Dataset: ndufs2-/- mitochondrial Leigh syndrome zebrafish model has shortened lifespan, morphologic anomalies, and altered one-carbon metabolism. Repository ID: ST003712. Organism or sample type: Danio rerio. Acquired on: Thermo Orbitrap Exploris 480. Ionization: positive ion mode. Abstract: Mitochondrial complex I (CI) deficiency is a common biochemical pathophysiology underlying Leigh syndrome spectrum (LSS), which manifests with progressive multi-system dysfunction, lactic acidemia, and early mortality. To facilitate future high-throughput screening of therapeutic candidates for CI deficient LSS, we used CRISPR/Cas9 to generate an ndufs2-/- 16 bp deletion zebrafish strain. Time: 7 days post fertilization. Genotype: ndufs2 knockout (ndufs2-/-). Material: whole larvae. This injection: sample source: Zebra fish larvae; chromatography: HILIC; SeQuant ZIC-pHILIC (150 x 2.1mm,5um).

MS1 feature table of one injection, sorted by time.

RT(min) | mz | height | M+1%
0.55 | 124.087 | 1.6e5 | -
0.58 | 146.981 | 1.7e5 | -
0.58 | 208.935 | 1.4e5 | -
0.58 | 216.980 | 1.2e5 | -
0.58 | 262.865 | 9.0e4 | -
0.60 | 207.018 | 6.2e5 | 6
0.60 | 144.983 | 3.5e5 | -
0.60 | 214.984 | 3.0e5 | -
0.60 | 224.909 | 2.1e5 | -
0.60 | 230.958 | 1.9e5 | -
0.60 | 246.891 | 1.2e5 | -
0.60 | 102.055 | 1.0e5 | -
0.60 | 240.883 | 9.6e4 | -
0.60 | 151.097 | 8.3e4 | -
0.60 | 226.905 | 8.0e4 | -
0.63 | 120.066 | 6.1e5 | -
0.63 | 131.163 | 2.2e5 | -
0.63 | 80.948 | 1.7e5 | -
0.63 | 158.154 | 1.1e5 | -
0.63 | 204.087 | 1.0e5 | -
0.65 | 89.071 | 1.6e6 | 4
0.65 | 104.071 | 6.9e5 | -
0.65 | 150.113 | 6.2e5 | -
0.65 | 147.077 | 3.9e5 | -
0.65 | 153.064 | 2.9e5 | -
0.65 | 156.043 | 9.2e4 | -
0.65 | 232.062 | 7.9e4 | -
0.67 | 96.922 | 3.6e5 | -
0.67 | 166.098 | 2.9e5 | -
0.67 | 125.071 | 2.3e5 | -
0.67 | 304.301 | 1.2e5 | -
0.67 | 332.332 | 1.2e5 | -
0.67 | 438.380 | 8.0e4 | -
0.67 | 114.894 | 7.7e4 | -
0.70 | 210.134 | 1.8e6 | 9
0.70 | 171.113 | 1.4e6 | -
0.70 | 250.052 | 1.1e6 | 8
0.70 | 247.167 | 1.1e6 | 13
0.70 | 234.078 | 8.4e5 | 8
0.70 | 210.080 | 5.5e5 | -
0.70 | 165.114 | 5.0e5 | -
0.70 | 112.896 | 4.3e5 | -
0.70 | 230.141 | 3.6e5 | -
0.70 | 146.082 | 2.0e5 | -
0.70 | 166.087 | 1.6e5 | -
0.70 | 207.125 | 1.5e5 | -
0.70 | 114.893 | 1.4e5 | -
0.70 | 166.108 | 1.4e5 | -
0.70 | 98.919 | 1.4e5 | -
0.70 | 217.105 | 1.3e5 | -
0.70 | 167.080 | 1.2e5 | -
0.70 | 106.050 | 1.1e5 | -
0.70 | 267.186 | 1.1e5 | -
0.70 | 100.087 | 1.1e5 | -
0.70 | 190.108 | 9.9e4 | -
0.70 | 423.184 | 9.1e4 | -
0.70 | 308.011 | 8.4e4 | -
0.70 | 106.087 | 8.0e4 | -
0.72 | 89.071 | 1.3e6 | -
0.72 | 143.082 | 1.5e5 | -
0.72 | 186.124 | 1.2e5 | -
0.72 | 97.040 | 1.2e5 | -
0.72 | 250.989 | 1.0e5 | -
0.72 | 290.270 | 8.8e4 | -
0.75 | 104.071 | 8.1e5 | 5
0.75 | 83.061 | 2.0e5 | -
0.75 | 136.112 | 1.7e5 | -
0.75 | 114.067 | 1.4e5 | -
0.75 | 158.082 | 1.4e5 | -
0.75 | 95.061 | 1.1e5 | -
0.75 | 101.071 | 1.1e5 | -
0.75 | 152.082 | 1.0e5 | -
0.77 | 89.071 | 1.3e6 | -
0.77 | 150.113 | 7.3e5 | -
0.77 | 118.123 | 4.6e5 | -
0.77 | 226.192 | 4.5e5 | -
0.77 | 88.112 | 3.9e5 | -
0.77 | 212.176 | 2.7e5 | -
0.77 | 114.092 | 2.7e5 | -
0.77 | 208.119 | 2.5e5 | -
0.77 | 185.165 | 2.4e5 | -
0.77 | 158.097 | 2.2e5 | -
0.77 | 208.170 | 2.0e5 | 22
0.77 | 174.128 | 1.7e5 | -
0.77 | 210.088 | 1.6e5 | -
0.77 | 88.051 | 1.5e5 | -
0.77 | 246.243 | 8.7e4 | -
0.77 | 212.098 | 8.6e4 | -
0.77 | 153.139 | 8.6e4 | -
0.77 | 302.306 | 7.5e4 | -
0.79 | 385.275 | 1.6e6 | 26
0.79 | 792.577 | 9.4e5 | -
0.79 | 655.318 | 4.7e5 | -
0.79 | 274.275 | 4.1e5 | -
0.79 | 195.123 | 3.1e5 | -
0.79 | 282.280 | 2.3e5 | -
0.79 | 184.145 | 1.4e5 | -
0.82 | 625.541 | 1.4e6 | 45
0.82 | 766.561 | 1.3e6 | -
0.82 | 313.275 | 1.3e6 | -
0.82 | 628.552 | 1.1e6 | -
0.82 | 663.455 | 9.6e5 | 47
0.82 | 605.552 | 9.1e5 | -
0.82 | 688.610 | 7.2e5 | -
0.82 | 659.289 | 6.5e5 | -
0.82 | 653.573 | 5.0e5 | -
0.82 | 88.076 | 4.9e5 | -
0.82 | 90.055 | 4.8e5 | -
0.82 | 581.244 | 4.6e5 | -
0.82 | 589.329 | 4.3e5 | -
0.82 | 665.534 | 4.1e5 | -
0.82 | 371.102 | 3.2e5 | -
0.84 | 660.579 | 1.7e6 | 33
0.84 | 558.526 | 1.5e6 | 41
0.84 | 610.185 | 1.2e6 | 34
0.84 | 576.536 | 1.1e6 | 40
0.84 | 556.531 | 9.1e5 | -
0.84 | 520.510 | 8.5e5 | -
0.84 | 531.275 | 8.2e5 | -
0.84 | 399.252 | 8.1e5 | -
0.84 | 341.306 | 7.7e5 | -
0.84 | 538.521 | 6.8e5 | -
0.86 | 355.285 | 1.8e6 | -
0.86 | 387.311 | 1.0e6 | -
0.86 | 458.422 | 9.7e5 | -
0.86 | 675.263 | 8.8e5 | -
0.86 | 728.590 | 8.8e5 | -
0.86 | 700.574 | 5.1e5 | -
0.86 | 593.443 | 4.9e5 | -
0.86 | 397.202 | 4.3e5 | -
0.89 | 818.571 | 1.5e6 | 44
0.89 | 387.194 | 1.3e6 | -
0.89 | 677.456 | 1.3e6 | -
0.89 | 716.150 | 1.1e6 | -
0.89 | 900.614 | 1.1e6 | -
0.89 | 647.445 | 1.1e6 | -
0.89 | 684.464 | 1.0e6 | -
0.89 | 640.537 | 9.3e5 | -
0.89 | 572.439 | 9.1e5 | -
0.89 | 633.429 | 9.0e5 | -
0.89 | 611.417 | 8.9e5 | -
0.89 | 691.471 | 8.8e5 | -
0.89 | 652.441 | 8.7e5 | 99
0.89 | 692.463 | 8.7e5 | -
0.89 | 816.642 | 8.5e5 | -
0.89 | 860.669 | 8.0e5 | -
0.89 | 484.386 | 7.9e5 | -
0.89 | 655.190 | 7.9e5 | -
0.89 | 440.359 | 7.8e5 | -
0.89 | 553.376 | 7.8e5 | -
0.89 | 667.117 | 7.6e5 | -
0.89 | 571.430 | 7.4e5 | -
0.89 | 666.197 | 7.4e5 | -
0.89 | 616.464 | 6.8e5 | -
0.89 | 634.454 | 6.8e5 | -
0.89 | 528.412 | 6.5e5 | -
0.89 | 542.428 | 6.4e5 | -
0.89 | 622.418 | 6.3e5 | -
0.89 | 487.336 | 6.3e5 | -
0.89 | 663.440 | 6.1e5 | -
0.89 | 657.114 | 6.1e5 | 165
0.89 | 396.333 | 6.1e5 | -
0.89 | 765.509 | 6.0e5 | -
0.89 | 516.356 | 5.9e5 | -
0.89 | 527.404 | 5.6e5 | -
0.89 | 678.480 | 5.6e5 | -
0.89 | 625.675 | 5.5e5 | -
0.89 | 567.391 | 5.3e5 | -
0.89 | 585.647 | 5.3e5 | -
0.89 | 178.123 | 4.8e5 | -
0.89 | 555.046 | 4.4e5 | -
0.89 | 608.416 | 4.4e5 | -
0.89 | 454.375 | 4.2e5 | -
0.91 | 795.573 | 1.6e6 | -
0.91 | 826.540 | 1.5e6 | 57
0.91 | 84.286 | 1.5e6 | -
0.91 | 790.540 | 1.5e6 | 44
0.91 | 754.540 | 1.2e6 | 58
0.91 | 738.509 | 1.2e6 | -
0.91 | 92.734 | 1.2e6 | -
0.91 | 721.481 | 1.2e6 | -
0.91 | 686.465 | 1.2e6 | 65
0.91 | 89.843 | 1.1e6 | -
0.91 | 86.840 | 1.0e6 | -
0.91 | 838.609 | 9.5e5 | -
0.91 | 848.619 | 9.1e5 | 81
0.91 | 633.177 | 9.0e5 | -
0.91 | 619.414 | 9.0e5 | -
0.91 | 597.402 | 8.6e5 | 58
0.91 | 89.843 | 8.6e5 | -
0.91 | 611.164 | 8.3e5 | -
0.91 | 710.225 | 8.1e5 | -
0.91 | 546.368 | 8.1e5 | 64
0.91 | 672.124 | 7.7e5 | -
0.91 | 711.144 | 7.7e5 | 78
0.91 | 762.545 | 7.6e5 | -
0.91 | 623.091 | 7.6e5 | 65
0.91 | 696.468 | 7.5e5 | 135
0.91 | 575.389 | 7.3e5 | -
0.91 | 818.512 | 7.2e5 | -
